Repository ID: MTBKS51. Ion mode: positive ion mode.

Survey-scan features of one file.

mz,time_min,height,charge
145.924,17.83,1.4e2,-
224.990,17.83,7.5e1,-
328.872,17.85,9.7e1,-
130.008,17.85,9.5e1,-
163.992,17.86,5.5e1,-
253.832,17.86,5.2e1,-
140.955,17.86,4.8e1,-
420.771,17.86,4.4e1,-
213.885,17.86,4.1e1,-
277.856,17.88,9.9e1,-
279.853,17.88,5.5e1,-
126.965,17.88,5.2e1,-
396.754,17.88,3.7e1,-
171.992,17.88,1.1e2,-
336.874,17.88,4.1e1,-
169.978,17.89,1.0e2,-
247.939,17.89,6.7e1,-
102.013,17.89,6.0e1,-
152.997,17.89,4.9e1,-
453.764,17.90,7.2e1,-
125.962,17.90,6.9e1,-
109.020,17.90,5.6e1,-
298.878,17.90,5.5e1,-
105.963,17.90,5.5e1,-
163.989,17.90,5.4e1,-
312.882,17.90,4.2e1,-
156.969,17.91,9.3e1,-
254.856,17.91,8.6e1,-
494.800,17.91,5.1e1,-
512.798,17.91,4.8e1,-
307.864,17.91,4.6e1,-
124.957,17.91,3.5e1,-
304.883,17.92,1.2e2,-
404.784,17.92,4.8e1,-
152.955,17.92,4.4e1,-
176.970,17.92,3.5e1,-
297.876,17.93,1.2e2,-
259.883,17.93,1.0e2,-
110.520,17.93,1.0e2,-
300.892,17.93,9.1e1,-
305.880,17.93,5.7e1,-
138.996,17.93,5.4e1,-
301.888,17.93,4.8e1,-
263.862,17.94,6.8e1,-
200.994,17.94,5.2e1,-
147.968,17.95,1.2e2,-
288.884,17.96,7.4e1,-
480.705,17.96,6.8e1,-
597.628,17.96,5.1e1,-
131.971,17.96,3.9e1,-
143.043,17.96,3.8e1,-
525.688,17.96,3.8e1,-
259.887,17.97,1.0e2,-
140.958,17.97,5.2e1,-
241.880,17.97,5.2e1,-
247.937,17.98,7.5e1,-
112.960,17.98,6.0e1,-
180.992,17.98,5.1e1,-
114.966,17.99,1.3e2,-
117.936,17.99,3.5e1,-
275.886,18.00,7.4e1,-
285.885,18.01,7.7e1,-
305.887,18.01,4.6e1,-
509.698,18.02,5.9e1,-
494.790,18.02,3.5e1,-
206.919,18.02,3.4e1,-
169.976,18.03,6.4e1,-
244.867,18.03,4.9e1,-
131.969,18.03,3.8e1,-
276.889,18.04,7.1e1,-
318.786,18.04,7.0e1,-
155.993,18.04,3.6e1,-
263.862,18.05,5.4e1,-
137.966,18.09,3.3e1,-
156.966,18.10,5.1e1,-
126.965,18.13,3.7e1,-
153.951,18.13,3.4e1,-
112.957,18.14,4.1e1,-
295.880,18.16,3.9e1,-
303.874,18.18,3.8e1,-
276.893,18.20,3.4e1,-
145.932,18.25,4.4e1,-
142.959,18.28,6.3e1,-
130.007,18.29,3.3e1,-
117.937,18.32,3.6e1,-
246.860,18.33,9.0e1,-
186.953,18.41,5.3e1,-
186.956,18.62,4.6e1,-
139.964,18.63,4.2e1,-
139.960,18.70,3.3e1,-
135.945,18.71,5.5e1,1
146.937,18.71,5.4e1,-
146.934,18.76,5.0e1,-
135.945,18.81,5.3e1,-
145.930,18.91,5.6e1,-
107.950,18.93,4.4e1,-
186.956,19.03,3.3e1,-
145.930,19.13,5.4e1,-
135.944,19.15,7.6e1,-
130.968,19.23,4.5e1,-
